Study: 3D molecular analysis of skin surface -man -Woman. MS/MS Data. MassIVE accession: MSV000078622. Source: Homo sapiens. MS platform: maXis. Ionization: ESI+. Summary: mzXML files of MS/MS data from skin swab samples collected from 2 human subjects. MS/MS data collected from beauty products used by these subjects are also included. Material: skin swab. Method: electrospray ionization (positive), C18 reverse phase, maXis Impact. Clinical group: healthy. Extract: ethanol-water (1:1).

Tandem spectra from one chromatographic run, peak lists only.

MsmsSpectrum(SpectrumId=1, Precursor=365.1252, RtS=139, mz=[74.976, 128.880, 137.878, 167.086, 169.882, 211.071, 212.073, 257.251, 278.064, 278.320, 283.142, 288.258, 293.731, 296.367, 303.073, 318.880, 343.141, 344.126], intensity=[90, 85, 83, 96, 58, 77, 67, 96, 94, 65, 96, 85, 100, 79, 73, 71, 94, 92])

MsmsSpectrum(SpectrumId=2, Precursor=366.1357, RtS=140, mz=[91.986, 199.124, 221.115, 229.018, 241.009, 259.943, 319.193, 320.193, 323.102, 366.138], intensity=[25, 31, 44, 30, 27, 44, 27, 11, 20, 100])

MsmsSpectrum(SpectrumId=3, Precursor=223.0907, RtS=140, mz=[116.974, 156.972, 182.957, 189.092], intensity=[70, 84, 33, 100])

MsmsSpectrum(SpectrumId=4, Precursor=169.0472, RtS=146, mz=[109.064, 109.101, 125.988, 141.058, 169.050], intensity=[39, 52, 46, 37, 100])

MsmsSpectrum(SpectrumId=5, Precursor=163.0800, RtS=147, mz=[104.962, 116.950, 118.042, 121.971, 133.977, 139.089], intensity=[10, 82, 84, 74, 98, 100])

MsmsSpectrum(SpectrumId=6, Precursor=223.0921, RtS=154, mz=[86.933, 120.957, 123.112, 145.012, 146.164, 147.078, 147.187, 154.950, 163.000, 189.018, 194.008, 194.028, 195.086, 202.865, 207.134, 208.014, 213.155, 223.093], intensity=[29, 26, 22, 24, 27, 29, 30, 25, 32, 28, 28, 22, 26, 24, 28, 27, 32, 100])

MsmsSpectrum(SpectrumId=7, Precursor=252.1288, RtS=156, mz=[99.991, 103.925, 108.007, 122.147, 161.839, 171.035, 190.051, 191.016, 193.973, 204.081, 207.048, 227.056, 232.055, 235.170, 237.251, 250.188], intensity=[62, 16, 54, 57, 38, 59, 54, 29, 45, 51, 64, 100, 88, 67, 16, 65])

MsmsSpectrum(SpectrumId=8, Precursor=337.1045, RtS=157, mz=[129.059, 162.062, 221.148, 223.088, 225.109, 252.915, 257.216, 269.081, 313.176, 314.858, 316.163, 335.183, 337.101], intensity=[13, 14, 12, 8, 24, 12, 16, 14, 13, 10, 14, 10, 100])

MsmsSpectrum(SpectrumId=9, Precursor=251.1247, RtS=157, mz=[123.053, 164.984, 185.923, 186.029, 193.973, 203.030, 208.052, 210.038, 210.918, 211.983, 229.082, 229.989, 233.079, 247.995, 249.068, 249.150, 251.125], intensity=[23, 15, 23, 3, 24, 16, 19, 24, 16, 15, 25, 21, 24, 14, 14, 18, 100])

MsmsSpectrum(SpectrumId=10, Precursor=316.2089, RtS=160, mz=[105.036, 113.986, 121.067, 133.051, 149.055, 151.044, 167.066, 203.092, 239.084, 243.884, 271.052, 277.211, 281.109, 296.131, 300.191, 314.074, 314.194, 316.208], intensity=[25, 26, 25, 29, 100, 36, 27, 25, 38, 33, 32, 29, 33, 31, 32, 32, 30, 34])

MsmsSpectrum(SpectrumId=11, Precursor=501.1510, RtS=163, mz=[137.064, 169.027, 185.085, 190.109, 218.086, 241.144, 281.139, 299.156, 300.162, 325.087, 339.156, 348.950, 375.110, 461.150, 471.063, 483.105, 499.253, 501.158], intensity=[25, 29, 20, 32, 28, 28, 26, 17, 25, 18, 19, 22, 18, 16, 25, 18, 22, 100])

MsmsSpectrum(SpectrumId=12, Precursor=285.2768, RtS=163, mz=[117.966, 139.080, 165.101, 167.056, 221.932, 243.235, 245.036, 247.053, 247.128, 257.248, 264.170, 265.131, 267.053, 267.128, 267.158, 283.150, 283.174, 285.277], intensity=[12, 17, 18, 11, 11, 16, 16, 8, 14, 15, 15, 25, 17, 12, 16, 51, 22, 100])

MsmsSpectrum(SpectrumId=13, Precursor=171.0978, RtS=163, mz=[111.027, 119.063, 132.006, 133.009, 141.056, 143.053, 151.044, 151.080, 153.125, 154.117, 155.107, 169.016, 169.058, 171.099], intensity=[23, 28, 29, 22, 26, 13, 25, 24, 12, 27, 29, 25, 27, 100])

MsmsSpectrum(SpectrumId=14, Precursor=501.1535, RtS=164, mz=[122.028, 160.994, 204.991, 281.126, 297.159, 309.139, 313.127, 329.097, 342.949, 353.115, 358.152, 359.098, 360.132, 407.028, 415.163, 457.133, 481.863, 501.160], intensity=[24, 32, 25, 21, 31, 21, 23, 23, 26, 26, 32, 29, 24, 23, 26, 23, 41, 100])

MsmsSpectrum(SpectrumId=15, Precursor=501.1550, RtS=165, mz=[149.057, 169.063, 179.064, 227.040, 231.013, 248.983, 273.121, 275.121, 336.010, 339.331, 342.123, 371.099, 374.069, 391.132, 403.125, 408.124, 413.117, 481.517], intensity=[62, 68, 70, 100, 65, 59, 71, 60, 73, 67, 76, 60, 92, 62, 81, 89, 71, 84])

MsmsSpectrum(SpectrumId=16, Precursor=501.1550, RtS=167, mz=[121.045, 215.040, 245.136, 255.117, 281.142, 285.165, 319.139, 331.774, 351.389, 356.076, 360.064, 367.852, 404.118, 443.742, 446.148, 458.986, 491.042, 501.157], intensity=[13, 11, 12, 12, 11, 10, 12, 13, 11, 12, 15, 12, 12, 17, 12, 12, 12, 100])

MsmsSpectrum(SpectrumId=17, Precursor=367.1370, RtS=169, mz=[105.030, 115.000, 125.032, 133.977, 138.070, 183.103, 218.898, 223.028, 229.066, 262.178, 307.231, 329.122, 335.956, 341.119, 363.445, 364.766, 365.135, 367.141], intensity=[12, 11, 13, 9, 11, 10, 11, 15, 8, 11, 8, 9, 13, 13, 8, 9, 100, 11])

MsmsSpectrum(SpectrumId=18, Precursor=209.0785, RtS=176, mz=[111.083, 131.079, 151.036, 151.117, 170.960, 173.132, 178.058, 190.935, 207.079, 209.077], intensity=[21, 5, 17, 23, 22, 17, 30, 3, 18, 100])

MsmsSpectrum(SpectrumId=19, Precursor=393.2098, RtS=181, mz=[132.104, 136.079, 149.022, 219.030, 225.107, 235.109, 265.004, 300.106, 300.320, 309.148, 311.157, 333.119, 341.229, 342.241, 363.125, 377.924, 390.926, 393.207], intensity=[10, 27, 21, 31, 33, 39, 24, 21, 37, 27, 29, 24, 13, 27, 26, 24, 10, 100])

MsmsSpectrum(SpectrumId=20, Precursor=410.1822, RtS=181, mz=[132.079, 136.075, 141.056, 182.083, 224.078, 237.112, 278.156, 281.092, 295.897, 321.218, 353.148, 387.240, 393.236, 407.204, 408.120, 408.148, 408.224, 410.183], intensity=[52, 57, 47, 55, 45, 65, 79, 55, 57, 60, 65, 52, 55, 52, 47, 60, 61, 100])

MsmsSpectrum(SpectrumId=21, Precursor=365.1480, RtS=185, mz=[188.966, 191.120, 201.114, 222.125, 230.107, 250.084, 274.000, 279.084, 284.117, 310.102, 313.109, 345.098, 347.123, 348.177, 349.121, 351.214, 363.145, 363.221], intensity=[83, 77, 54, 52, 49, 73, 58, 76, 100, 86, 68, 51, 59, 59, 73, 69, 56, 66])

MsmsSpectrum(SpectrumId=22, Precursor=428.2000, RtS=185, mz=[123.119, 125.005, 128.059, 145.101, 150.074, 184.070, 185.023, 237.076, 248.111, 252.131, 253.102, 261.118, 265.131, 265.157, 383.050, 412.103, 415.249, 426.193], intensity=[43, 44, 52, 40, 43, 100, 50, 40, 60, 41, 41, 51, 54, 40, 45, 81, 42, 38])

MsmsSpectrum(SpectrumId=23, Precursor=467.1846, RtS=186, mz=[137.040, 182.057, 199.093, 231.026, 265.116, 268.128, 269.048, 269.080, 283.152, 362.133, 400.676, 420.223, 422.765, 425.244, 435.239, 447.137, 449.176, 467.185], intensity=[13, 13, 15, 14, 20, 13, 14, 16, 17, 13, 17, 13, 12, 15, 17, 14, 15, 100])

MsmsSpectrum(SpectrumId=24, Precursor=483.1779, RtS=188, mz=[126.064, 137.056, 188.105, 249.093, 251.126, 265.147, 282.134, 283.141, 285.164, 297.183, 309.129, 316.134, 323.148, 334.098, 337.208, 398.026, 433.165, 483.184], intensity=[19, 19, 20, 14, 14, 14, 16, 14, 18, 15, 17, 17, 16, 19, 16, 14, 14, 100])

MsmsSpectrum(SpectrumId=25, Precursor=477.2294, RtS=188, mz=[134.113, 149.064, 163.061, 166.082, 177.125, 195.089, 233.148, 233.783, 273.084, 297.107, 305.064, 352.105, 365.129, 398.165, 451.160, 451.663, 457.200, 477.226], intensity=[41, 42, 42, 40, 69, 49, 52, 68, 43, 40, 51, 46, 40, 48, 44, 40, 42, 100])

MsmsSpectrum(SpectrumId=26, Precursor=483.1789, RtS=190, mz=[147.042, 181.055, 184.071, 239.121, 241.073, 243.123, 283.155, 289.005, 297.118, 315.133, 365.161, 380.747, 383.088, 433.094, 479.510, 481.190, 481.263, 483.181], intensity=[25, 33, 22, 24, 21, 23, 37, 28, 20, 22, 20, 24, 22, 22, 24, 23, 67, 100])

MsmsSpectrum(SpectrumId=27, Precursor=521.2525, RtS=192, mz=[96.048, 121.065, 152.038, 186.069, 187.077, 265.102, 281.128, 299.169, 307.158, 327.084, 337.102, 341.053, 397.110, 410.153, 426.102, 467.690, 519.144, 521.256], intensity=[12, 13, 12, 13, 15, 14, 14, 14, 12, 15, 13, 16, 12, 14, 13, 18, 20, 100])

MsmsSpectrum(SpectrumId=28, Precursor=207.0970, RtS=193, mz=[125.103, 135.083, 141.096, 151.110, 159.115, 170.008, 172.969, 173.082, 173.134, 187.118, 188.067, 205.051, 205.085, 205.125, 207.100], intensity=[56, 45, 47, 48, 51, 31, 66, 49, 66, 58, 42, 42, 70, 42, 100])

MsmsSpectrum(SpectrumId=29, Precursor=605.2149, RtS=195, mz=[159.078, 165.055, 195.863, 218.204, 261.132, 307.144, 321.169, 326.154, 365.144, 368.146, 401.653, 451.135, 491.219, 515.166, 576.140, 602.734, 603.204, 605.221], intensity=[11, 10, 10, 12, 11, 12, 13, 9, 18, 9, 10, 13, 10, 10, 9, 12, 25, 100])

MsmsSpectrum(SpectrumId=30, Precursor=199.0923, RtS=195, mz=[112.114, 124.970, 140.147, 158.956, 164.118, 185.161, 192.225, 197.115], intensity=[84, 64, 44, 100, 88, 56, 16, 92])

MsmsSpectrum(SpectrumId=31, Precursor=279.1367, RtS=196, mz=[107.047, 132.102, 133.099, 135.079, 141.075, 153.076, 165.065, 182.850, 212.079, 218.068, 221.112, 225.102, 237.099, 238.107, 243.090, 258.095, 261.067, 261.122], intensity=[53, 60, 45, 51, 61, 58, 51, 61, 60, 46, 52, 51, 60, 65, 45, 71, 65, 100])

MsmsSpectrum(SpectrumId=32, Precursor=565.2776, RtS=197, mz=[131.054, 141.070, 147.076, 167.066, 181.056, 265.141, 284.154, 289.145, 294.001, 321.126, 323.151, 324.152, 387.139, 501.185, 533.219, 563.135, 563.190, 565.282], intensity=[12, 16, 16, 14, 24, 12, 13, 15, 13, 13, 13, 17, 13, 14, 13, 30, 16, 100])

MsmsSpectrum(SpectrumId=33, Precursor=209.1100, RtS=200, mz=[75.100, 108.089, 119.089, 122.061, 124.108, 143.096, 149.059, 151.083, 166.118, 169.125, 190.079, 192.148, 193.123, 207.066, 207.100, 209.114], intensity=[25, 17, 19, 18, 14, 19, 41, 14, 16, 22, 22, 18, 7, 16, 8, 100])

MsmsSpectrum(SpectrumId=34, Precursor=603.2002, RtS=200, mz=[131.050, 185.042, 267.083, 291.125, 298.162, 337.121, 339.200, 341.200, 355.067, 361.164, 365.139, 471.651, 489.135, 493.922, 538.038, 587.327, 597.644, 603.207], intensity=[15, 16, 15, 15, 21, 16, 19, 16, 20, 16, 16, 16, 19, 21, 20, 27, 19, 100])

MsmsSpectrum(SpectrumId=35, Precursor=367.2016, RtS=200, mz=[137.064, 156.997, 160.992, 171.080, 180.120, 182.059, 189.166, 241.105, 259.106, 278.124, 284.769, 294.114, 303.211, 327.103, 332.275, 365.137, 365.194, 367.206], intensity=[13, 12, 13, 14, 13, 13, 12, 13, 15, 16, 13, 15, 12, 12, 13, 100, 16, 34])

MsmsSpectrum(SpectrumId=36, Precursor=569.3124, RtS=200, mz=[121.129, 145.038, 219.054, 221.091, 269.084, 277.995, 323.181, 327.215, 353.190, 363.309, 393.202, 435.783, 447.204, 503.228, 566.278, 567.292, 567.796, 569.310], intensity=[30, 30, 33, 30, 31, 39, 35, 30, 41, 38, 31, 33, 32, 36, 61, 32, 33, 100])

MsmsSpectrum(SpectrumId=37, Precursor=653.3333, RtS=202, mz=[151.046, 181.047, 189.103, 199.079, 278.080, 335.146, 337.108, 345.167, 353.208, 355.193, 380.168, 389.127, 411.186, 563.182, 608.346, 649.718, 650.372, 653.336], intensity=[24, 30, 35, 28, 25, 24, 76, 38, 28, 25, 26, 33, 30, 30, 36, 25, 35, 100])

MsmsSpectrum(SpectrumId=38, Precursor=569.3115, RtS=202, mz=[127.043, 141.053, 147.080, 151.049, 181.045, 193.079, 255.075, 269.168, 307.154, 308.180, 309.160, 323.149, 324.140, 326.002, 327.239, 403.198, 468.130, 569.314], intensity=[28, 26, 23, 27, 27, 30, 22, 22, 23, 26, 23, 22, 23, 24, 30, 26, 35, 100])

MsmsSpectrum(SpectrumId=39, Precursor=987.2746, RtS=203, mz=[123.044, 181.047, 182.046, 202.013, 206.061, 225.074, 272.109, 279.104, 309.103, 335.084, 399.134, 437.255, 487.133, 505.132, 506.132, 728.318, 731.792, 866.271], intensity=[23, 19, 25, 20, 25, 18, 20, 17, 23, 22, 22, 22, 28, 100, 22, 21, 21, 22])

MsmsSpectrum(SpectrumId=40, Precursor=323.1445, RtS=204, mz=[91.055, 128.073, 169.073, 175.025, 179.139, 194.095, 197.764, 215.095, 233.048, 261.144, 273.895, 277.106, 288.120, 289.192, 321.094, 321.130, 321.169, 323.142], intensity=[30, 44, 34, 26, 29, 27, 27, 31, 28, 30, 32, 29, 27, 31, 25, 64, 31, 100])

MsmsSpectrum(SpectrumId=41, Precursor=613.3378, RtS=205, mz=[86.071, 192.076, 243.071, 268.157, 272.132, 276.099, 281.140, 298.176, 311.147, 323.155, 337.121, 365.144, 366.140, 370.226, 396.087, 458.725, 611.322, 613.335], intensity=[15, 14, 14, 14, 14, 14, 15, 14, 15, 21, 16, 18, 13, 16, 14, 14, 23, 100])

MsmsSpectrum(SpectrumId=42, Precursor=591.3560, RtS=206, mz=[133.083, 179.080, 268.164, 305.139, 307.147, 337.160, 351.201, 363.175, 365.139, 371.061, 439.059, 441.257, 522.291, 569.071, 571.167, 589.419, 589.787, 591.364], intensity=[27, 25, 28, 37, 34, 32, 27, 26, 34, 27, 31, 26, 28, 41, 26, 27, 31, 100])

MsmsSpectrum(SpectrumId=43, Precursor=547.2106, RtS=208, mz=[133.097, 175.956, 221.047, 227.060, 247.096, 255.272, 263.113, 267.125, 267.163, 282.094, 292.069, 305.131, 307.151, 386.176, 404.149, 425.154, 491.179, 547.217], intensity=[12, 12, 13, 15, 12, 13, 13, 13, 23, 18, 13, 13, 12, 14, 12, 18, 18, 100])

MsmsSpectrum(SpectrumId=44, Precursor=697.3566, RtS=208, mz=[185.077, 233.072, 257.139, 280.079, 291.158, 353.198, 369.120, 369.229, 383.069, 393.940, 419.147, 435.210, 456.180, 549.258, 564.239, 579.115, 646.409, 697.365], intensity=[12, 9, 10, 9, 14, 9, 10, 14, 10, 9, 11, 10, 10, 9, 14, 10, 9, 100])

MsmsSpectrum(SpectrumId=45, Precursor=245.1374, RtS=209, mz=[117.067, 125.093, 126.107, 137.101, 153.098, 161.088, 171.104, 181.096, 181.123, 189.108, 197.151, 207.140, 210.049, 214.086, 226.145, 227.122, 243.120, 245.139], intensity=[28, 47, 26, 19, 26, 21, 29, 25, 17, 20, 17, 28, 26, 27, 31, 26, 24, 100])

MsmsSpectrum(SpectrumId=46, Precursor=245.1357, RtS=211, mz=[91.057, 135.079, 147.008, 149.098, 153.093, 171.099, 171.131, 172.107, 187.078, 189.108, 191.117, 202.163, 209.156, 211.123, 222.051, 227.124, 230.158, 245.137], intensity=[44, 53, 54, 44, 33, 56, 55, 42, 58, 46, 55, 52, 30, 25, 16, 89, 34, 100])

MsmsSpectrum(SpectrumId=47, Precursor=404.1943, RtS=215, mz=[149.064, 181.104, 212.090, 217.096, 230.120, 263.070, 272.150, 273.156, 287.080, 307.150, 310.091, 358.107, 386.137, 393.209, 393.708, 394.208, 402.263, 404.197], intensity=[11, 11, 13, 12, 11, 11, 61, 19, 12, 12, 12, 13, 10, 12, 12, 13, 10, 100])

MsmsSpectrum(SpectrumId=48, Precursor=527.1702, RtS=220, mz=[133.094, 163.074, 175.104, 181.050, 185.085, 205.128, 207.123, 255.155, 267.092, 284.151, 323.144, 344.099, 350.673, 424.116, 488.593, 492.238, 525.257, 525.302], intensity=[40, 31, 29, 100, 29, 28, 32, 31, 35, 29, 31, 45, 32, 37, 29, 34, 29, 29])

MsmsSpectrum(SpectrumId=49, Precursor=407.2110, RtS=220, mz=[135.076, 140.893, 177.059, 191.098, 265.141, 283.058, 297.074, 331.118, 331.154, 333.204, 364.196, 365.078, 365.223, 391.262, 391.849, 405.193, 405.323, 407.205], intensity=[39, 39, 37, 45, 49, 38, 43, 46, 47, 39, 38, 42, 41, 41, 49, 61, 47, 100])

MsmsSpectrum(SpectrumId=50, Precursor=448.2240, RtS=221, mz=[145.110, 200.999, 242.144, 263.158, 269.159, 293.080, 307.157, 328.140, 330.296, 370.054, 382.073, 429.237, 437.244, 437.736, 445.209, 446.173, 446.247, 448.225], intensity=[18, 18, 22, 19, 26, 19, 21, 22, 18, 20, 23, 21, 24, 27, 23, 21, 22, 100])

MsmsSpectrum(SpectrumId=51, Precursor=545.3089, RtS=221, mz=[181.045, 220.154, 224.916, 239.072, 249.144, 307.155, 321.176, 327.110, 335.103, 344.114, 381.073, 427.163, 461.684, 489.292, 507.599, 512.967, 543.192, 545.310], intensity=[57, 32, 30, 34, 28, 32, 29, 34, 30, 28, 32, 32, 31, 32, 50, 28, 58, 100])

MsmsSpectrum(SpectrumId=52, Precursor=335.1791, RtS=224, mz=[125.023, 139.110, 165.090, 167.073, 179.101, 190.968, 200.990, 241.147, 256.023, 275.081, 287.147, 303.117, 314.127, 317.186, 320.206, 328.854, 333.129, 335.183], intensity=[33, 28, 25, 38, 37, 39, 32, 26, 32, 40, 28, 30, 33, 26, 33, 44, 34, 100])

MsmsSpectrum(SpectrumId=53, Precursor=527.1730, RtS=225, mz=[125.094, 140.053, 153.051, 167.112, 181.049, 183.048, 185.080, 233.072, 257.135, 267.082, 301.974, 303.977, 325.087, 343.103, 423.705, 431.137, 524.138, 524.790], intensity=[19, 19, 96, 21, 100, 19, 24, 40, 18, 18, 17, 18, 21, 26, 24, 19, 17, 29])

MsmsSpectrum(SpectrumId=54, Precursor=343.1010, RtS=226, mz=[79.114, 99.039, 123.077, 137.059, 156.052, 163.077, 181.064, 183.086, 227.175, 233.073, 234.075, 247.130, 283.097, 307.185, 309.199, 311.120, 327.105, 341.145], intensity=[35, 27, 32, 33, 29, 100, 29, 27, 31, 54, 33, 31, 28, 30, 33, 29, 29, 34])

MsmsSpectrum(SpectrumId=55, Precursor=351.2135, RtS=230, mz=[129.077, 149.103, 189.108, 218.815, 225.089, 235.094, 237.088, 251.139, 253.133, 263.158, 284.731, 299.156, 315.168, 329.086, 332.198, 349.170, 349.195, 351.212], intensity=[6, 6, 6, 6, 7, 6, 6, 6, 7, 6, 7, 6, 7, 8, 7, 10, 18, 100])

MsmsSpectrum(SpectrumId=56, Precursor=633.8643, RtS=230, mz=[209.084, 277.112, 289.147, 337.091, 352.184, 394.240, 409.223, 422.478, 536.316, 564.329, 580.236, 585.199, 609.732, 618.773, 625.819, 628.705, 630.828, 633.861], intensity=[25, 28, 23, 25, 30, 26, 25, 24, 31, 35, 25, 26, 29, 28, 31, 26, 30, 100])

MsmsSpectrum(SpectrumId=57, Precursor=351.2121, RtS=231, mz=[167.112, 171.171, 212.134, 229.055, 245.083, 257.076, 262.239, 267.125, 273.128, 275.129, 294.015, 295.150, 304.113, 319.143, 333.168, 349.161, 349.198, 351.216], intensity=[5, 5, 6, 5, 5, 5, 6, 6, 5, 6, 5, 5, 5, 5, 5, 9, 11, 100])

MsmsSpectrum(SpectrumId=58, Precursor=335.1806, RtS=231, mz=[142.837, 159.118, 165.058, 167.066, 179.837, 181.102, 183.084, 225.179, 232.156, 233.018, 265.077, 277.096, 317.144, 318.258, 319.111, 326.931, 333.170, 335.184], intensity=[21, 27, 20, 33, 27, 25, 26, 22, 34, 22, 21, 20, 26, 22, 23, 20, 29, 100])

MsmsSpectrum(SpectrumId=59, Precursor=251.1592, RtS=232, mz=[109.101, 125.112, 150.970, 159.053, 190.073, 191.098, 193.070, 207.091, 212.044, 226.100, 229.072, 233.093, 234.015, 240.999, 245.070, 249.096, 249.151, 251.161], intensity=[16, 14, 16, 11, 12, 17, 15, 18, 18, 16, 12, 16, 20, 13, 12, 18, 31, 100])

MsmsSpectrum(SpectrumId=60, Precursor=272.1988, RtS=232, mz=[115.053, 116.978, 145.062, 153.073, 159.096, 171.085, 173.114, 180.893, 182.105, 184.084, 189.062, 215.104, 215.136, 231.010, 237.223, 238.989, 255.116, 272.202], intensity=[17, 14, 15, 33, 18, 21, 15, 18, 15, 17, 17, 15, 15, 18, 16, 16, 16, 100])

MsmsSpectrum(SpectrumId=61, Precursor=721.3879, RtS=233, mz=[221.138, 224.836, 245.045, 248.161, 251.136, 268.216, 339.196, 365.133, 381.216, 453.221, 479.193, 601.225, 677.278, 718.898, 719.305, 719.367, 719.421, 721.387], intensity=[13, 13, 13, 13, 14, 14, 16, 26, 13, 13, 14, 19, 14, 15, 21, 24, 25, 100])

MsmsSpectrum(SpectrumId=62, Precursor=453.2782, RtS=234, mz=[136.081, 203.075, 209.095, 211.123, 237.149, 251.123, 251.837, 255.100, 272.105, 272.253, 278.924, 281.125, 294.837, 342.238, 451.172, 451.231, 451.265, 453.280], intensity=[19, 26, 21, 17, 18, 18, 17, 18, 18, 17, 19, 19, 17, 17, 19, 38, 54, 100])

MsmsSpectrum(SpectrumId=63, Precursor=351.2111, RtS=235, mz=[103.057, 169.055, 200.060, 218.154, 224.108, 235.098, 246.131, 257.012, 270.729, 281.173, 294.143, 303.378, 315.177, 320.150, 349.131, 349.173, 349.201, 351.212], intensity=[11, 11, 10, 11, 10, 24, 11, 10, 17, 12, 11, 14, 11, 13, 13, 22, 29, 100])

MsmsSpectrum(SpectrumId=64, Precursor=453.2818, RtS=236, mz=[94.113, 140.853, 141.091, 149.067, 187.070, 198.069, 206.104, 210.173, 231.017, 233.115, 290.195, 340.146, 358.439, 399.251, 439.218, 451.268, 451.322, 453.279], intensity=[13, 20, 14, 14, 12, 12, 12, 14, 14, 13, 15, 15, 16, 14, 12, 46, 16, 100])

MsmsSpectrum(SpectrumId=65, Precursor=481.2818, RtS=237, mz=[133.869, 135.081, 156.140, 174.930, 215.127, 219.057, 271.092, 289.151, 321.169, 337.135, 349.783, 385.226, 454.740, 466.276, 479.180, 479.217, 479.260, 481.276], intensity=[46, 47, 43, 38, 44, 42, 38, 52, 39, 48, 39, 57, 50, 49, 44, 54, 100, 69])

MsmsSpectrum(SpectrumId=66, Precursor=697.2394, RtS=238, mz=[143.072, 224.072, 262.065, 338.119, 340.693, 363.228, 368.214, 369.170, 441.376, 458.128, 519.665, 609.642, 623.112, 633.334, 646.232, 694.232, 694.300, 697.249], intensity=[31, 36, 27, 28, 33, 29, 30, 27, 35, 27, 27, 44, 30, 33, 27, 28, 39, 100])

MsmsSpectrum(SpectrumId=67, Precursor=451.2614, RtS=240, mz=[111.047, 115.060, 198.114, 280.122, 297.094, 333.004, 340.733, 341.262, 351.175, 371.326, 373.711, 406.907, 413.113, 426.118, 433.260, 449.213, 449.256, 451.262], intensity=[24, 24, 24, 25, 20, 24, 29, 23, 20, 21, 20, 26, 22, 24, 26, 44, 50, 100])

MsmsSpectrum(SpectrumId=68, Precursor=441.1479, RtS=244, mz=[105.069, 123.046, 147.091, 165.042, 181.062, 188.108, 189.098, 209.121, 221.136, 232.134, 234.067, 298.076, 341.131, 386.040, 407.281, 439.228, 439.255, 441.154], intensity=[16, 17, 16, 15, 14, 17, 20, 17, 26, 17, 15, 18, 15, 18, 19, 23, 27, 100])

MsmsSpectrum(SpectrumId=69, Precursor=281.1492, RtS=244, mz=[107.050, 122.942, 166.072, 189.128, 196.072, 197.061, 201.081, 205.134, 211.069, 212.076, 215.087, 225.096, 227.137, 235.140, 236.133, 245.195, 263.145, 281.146], intensity=[100, 28, 45, 39, 40, 34, 34, 26, 29, 13, 37, 23, 27, 50, 29, 27, 39, 66])

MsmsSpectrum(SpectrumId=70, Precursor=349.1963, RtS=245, mz=[153.091, 193.084, 195.117, 195.158, 202.112, 223.066, 238.070, 261.189, 266.793, 271.164, 273.187, 293.223, 306.136, 315.197, 333.171, 347.179, 347.260, 349.197], intensity=[14, 25, 16, 24, 15, 16, 19, 19, 18, 18, 18, 14, 17, 16, 15, 27, 16, 100])

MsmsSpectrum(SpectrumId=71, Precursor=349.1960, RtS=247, mz=[97.075, 99.042, 106.104, 123.084, 145.060, 147.081, 171.103, 183.103, 196.027, 199.059, 214.194, 233.160, 235.091, 240.150, 259.131, 315.109, 347.162, 349.199], intensity=[18, 19, 16, 15, 17, 15, 14, 15, 14, 16, 16, 14, 15, 20, 18, 19, 24, 100])

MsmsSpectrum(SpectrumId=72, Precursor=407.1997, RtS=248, mz=[133.101, 134.095, 138.967, 167.038, 228.185, 262.990, 276.841, 293.152, 294.216, 297.183, 302.328, 321.165, 359.026, 371.165, 371.227, 372.697, 377.670, 407.205], intensity=[12, 11, 16, 12, 13, 10, 13, 11, 13, 13, 10, 10, 11, 15, 11, 13, 12, 100])

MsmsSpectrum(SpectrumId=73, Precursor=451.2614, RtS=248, mz=[123.055, 251.130, 252.121, 253.118, 254.094, 293.138, 305.124, 310.796, 312.940, 313.163, 341.123, 383.786, 389.060, 432.217, 448.219, 449.249, 449.284, 451.265], intensity=[34, 26, 30, 39, 27, 32, 29, 26, 29, 29, 26, 29, 29, 26, 29, 79, 53, 100])

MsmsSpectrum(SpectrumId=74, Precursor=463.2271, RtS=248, mz=[107.050, 121.065, 131.047, 133.067, 147.083, 151.078, 173.069, 233.081, 251.132, 267.086, 307.165, 347.174, 349.175, 407.240, 424.137, 431.270, 461.254, 463.233], intensity=[36, 54, 56, 39, 29, 31, 29, 30, 38, 33, 66, 36, 59, 30, 31, 33, 44, 100])
